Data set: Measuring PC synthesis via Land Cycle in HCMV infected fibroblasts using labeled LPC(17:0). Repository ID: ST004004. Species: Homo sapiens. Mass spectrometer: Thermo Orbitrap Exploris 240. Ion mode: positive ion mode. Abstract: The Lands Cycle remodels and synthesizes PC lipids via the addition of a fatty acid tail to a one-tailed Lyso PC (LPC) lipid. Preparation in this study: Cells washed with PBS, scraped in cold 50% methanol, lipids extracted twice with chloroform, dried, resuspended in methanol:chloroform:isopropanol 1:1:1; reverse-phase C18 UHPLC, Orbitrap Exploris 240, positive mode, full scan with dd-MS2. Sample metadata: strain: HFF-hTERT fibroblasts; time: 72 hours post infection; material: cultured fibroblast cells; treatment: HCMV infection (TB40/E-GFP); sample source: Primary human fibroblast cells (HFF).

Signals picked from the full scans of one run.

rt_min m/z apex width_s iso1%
6.66 901.513 5.6e4 6 -
6.66 299.062 5.3e4 5 -
6.66 732.455 4.8e4 6 -
6.68 638.655 3.7e5 4 41
6.68 341.018 3.6e5 5 -
6.68 975.515 1.8e5 5 68
6.68 624.640 1.1e5 4 -
6.68 1257.780 1.1e5 6 -
6.68 782.492 8.2e4 7 -
6.68 282.279 6.9e4 11 -
6.68 788.519 4.9e4 6 -
6.69 771.514 4.7e5 5 44
6.69 766.558 3.5e5 6 46
6.69 955.527 2.1e5 6 48
6.69 1235.799 1.7e5 6 72
6.69 793.495 1.6e5 3 -
6.69 749.532 1.4e5 3 -
6.69 735.572 1.2e5 15 -
6.69 548.467 1.1e5 19 -
6.69 513.507 6.6e4 10 -
6.69 402.208 6.5e4 22 -
6.70 632.528 4.5e5 4 45
6.70 553.389 3.0e5 4 -
6.70 651.534 2.8e5 5 50
6.70 803.598 8.9e4 17 -
6.70 834.525 7.6e4 21 -
6.70 720.554 7.2e4 6 -
6.70 448.350 5.6e4 12 -
6.72 721.460 1.7e5 4 -
6.72 833.240 1.4e5 11 -
6.72 926.521 1.0e5 4 -
6.72 826.594 9.1e4 6 -
6.72 953.553 8.0e4 4 -
6.72 1486.875 8.0e4 3 -
6.73 988.684 3.5e5 3 63
6.73 715.574 3.4e5 9 40
6.73 721.585 3.1e5 8 -
6.73 999.514 3.0e5 4 63
6.73 762.506 2.5e5 8 53
6.73 993.498 1.1e5 3 -
6.73 676.491 1.1e5 6 -
6.73 1061.487 1.0e5 5 -
6.73 420.219 5.7e4 52 -
6.74 612.519 2.9e5 9 -
6.74 750.563 2.9e5 11 -
6.74 935.541 1.5e5 4 -
6.74 661.527 1.4e5 4 -
6.74 808.511 1.4e5 21 -
6.76 1052.708 4.8e5 4 60
6.76 520.509 4.6e5 3 26
6.76 1074.690 3.5e5 5 61
6.76 691.575 2.8e5 7 40
6.76 767.541 1.3e5 15 -
6.76 777.563 1.2e5 3 -
6.76 794.589 1.1e5 3 -
6.76 800.548 1.1e5 4 -
6.76 824.578 9.7e4 11 -
6.76 279.093 9.3e4 29 -
6.76 832.508 7.8e4 7 -
6.76 808.584 7.4e4 7 -
6.77 806.491 2.9e5 16 -
6.77 738.527 2.9e5 3 -
6.77 662.512 2.1e5 11 -
6.77 591.534 1.8e5 4 -
6.77 341.305 1.2e5 7 -
6.77 377.196 9.0e4 12 -
6.78 209.117 4.7e5 48 -
6.78 785.512 4.1e5 14 -
6.78 892.589 3.4e5 6 -
6.78 801.691 3.4e5 4 55
6.78 341.268 3.0e5 7 -
6.78 897.545 2.7e5 6 -
6.78 748.548 2.0e5 7 -
6.78 557.452 2.0e5 9 -
6.78 513.415 1.9e5 12 -
6.78 829.043 1.7e5 6 -
6.78 845.505 1.5e5 10 -
6.78 715.509 1.5e5 19 -
6.78 760.511 1.1e5 18 -
6.78 771.617 1.1e5 8 -
6.80 1261.814 3.8e5 7 94
6.80 760.584 2.7e5 14 -
6.80 728.575 2.2e5 5 -
6.80 764.533 2.1e5 9 -
6.80 918.605 1.8e5 6 -
6.80 823.523 1.6e5 6 -
6.80 776.519 1.5e5 12 -
6.80 784.584 1.4e5 8 -
6.80 544.457 1.4e5 9 -
6.80 929.518 1.3e5 8 -
6.81 935.560 4.6e5 4 85
6.81 861.530 3.7e5 8 59
6.81 743.586 2.9e5 5 -
6.81 913.579 2.8e5 4 -
6.81 653.550 2.7e5 5 -
6.81 235.169 2.6e5 19 -
6.81 654.553 2.1e5 3 -
6.81 825.481 1.7e5 4 -
6.81 824.527 1.7e5 7 -
6.81 613.523 1.6e5 8 -
6.81 504.405 1.5e5 11 -
6.81 851.501 1.4e5 9 -
6.81 422.217 1.3e5 22 -
6.81 1047.803 1.2e5 7 -
6.81 923.500 1.2e5 7 -
6.81 764.574 8.2e4 8 -
6.83 810.534 4.7e5 7 49
6.83 855.513 3.0e5 7 -
6.83 723.049 2.8e5 5 -
6.83 771.549 2.8e5 7 43
6.83 665.530 1.5e5 8 -
6.83 809.571 1.4e5 12 -
6.83 802.490 1.2e5 9 -
6.83 427.173 9.9e4 22 -
6.83 228.966 9.1e4 6 -
6.84 760.487 4.4e5 7 44
6.84 790.535 1.9e5 7 -
6.84 442.228 1.8e5 9 -
6.84 772.644 1.4e5 3 -
6.84 786.599 1.3e5 9 -
6.84 786.515 1.2e5 9 -
6.84 786.527 1.2e5 12 -
6.85 777.582 3.3e5 7 -
6.85 502.353 2.0e5 28 -
6.85 687.200 1.4e5 21 -
6.85 279.093 1.1e5 8 -
6.87 807.495 1.4e5 18 -
6.88 1249.814 2.9e5 5 -
6.88 664.527 2.6e5 14 -
6.88 532.470 1.8e5 3 -
6.89 998.287 4.1e5 4 83
6.89 651.567 2.0e5 7 -
6.89 812.587 1.6e5 4 -
6.89 881.509 1.2e5 11 -
6.89 870.522 1.2e5 11 -
6.89 424.217 7.3e4 3 -
6.91 636.496 3.3e5 16 -
6.91 733.546 3.1e5 15 -
6.91 832.507 2.1e5 11 -
6.91 536.165 1.1e5 7 -
6.92 858.524 5.1e5 11 65
6.92 817.543 1.3e5 7 -
6.92 899.560 9.2e4 3 -
6.93 668.582 4.5e5 6 35
6.93 613.514 3.0e5 6 29
6.93 368.389 2.7e5 6 -
6.93 766.594 2.6e5 8 47
6.93 569.477 2.1e5 5 60
6.93 724.569 2.1e5 3 -
6.93 880.505 2.0e5 12 -
6.93 659.447 1.6e5 4 -
6.93 1160.931 1.5e5 3 -
6.93 810.600 1.5e5 17 -
6.93 644.573 1.2e5 7 -
6.93 840.610 1.2e5 4 -
6.95 802.535 4.9e5 10 47
6.95 796.507 4.5e5 8 34
6.95 751.571 2.8e5 11 58
6.95 453.394 2.7e5 6 -
6.95 734.569 2.6e5 4 71
6.95 820.506 2.1e5 7 -
6.95 702.587 1.8e5 4 -
6.95 960.660 1.5e5 6 -
6.95 366.373 1.3e5 7 -
6.96 734.470 4.3e5 5 42
6.96 1440.893 3.3e5 5 -
6.96 714.506 2.7e5 7 -
6.96 811.528 2.7e5 16 -
6.96 385.346 2.6e5 3 -
6.96 793.557 1.6e5 19 -
6.96 814.549 8.4e4 5 -
6.98 693.613 3.8e5 10 40
6.98 831.571 2.4e5 10 -
6.98 549.487 2.4e5 10 -
6.98 835.528 1.9e5 11 -
6.98 1463.879 1.9e5 3 -
6.98 786.478 1.1e5 8 -
6.98 855.571 9.9e4 7 -
6.98 221.117 7.5e4 10 -
6.99 677.582 5.1e5 8 55
6.99 530.420 2.8e5 11 47
7.00 990.699 3.4e5 5 73
7.00 668.618 1.6e5 11 -
7.00 804.611 1.2e5 7 -
7.00 698.629 9.6e4 11 -
7.00 453.224 8.1e4 7 -
7.02 909.542 4.1e5 5 39
7.02 1001.530 2.3e5 3 -
7.02 450.358 1.7e5 7 -
7.03 1194.817 4.7e5 5 77
7.03 558.485 3.1e5 4 -
7.03 786.600 1.9e5 7 -
7.03 612.181 1.9e5 3 -
7.03 526.316 1.8e5 19 -
7.03 927.532 1.6e5 3 -
7.03 274.274 1.1e5 6 -
7.03 637.499 1.1e5 8 -
7.04 830.569 3.9e5 13 -
7.04 235.169 2.3e5 11 -
7.04 467.262 7.8e4 5 -
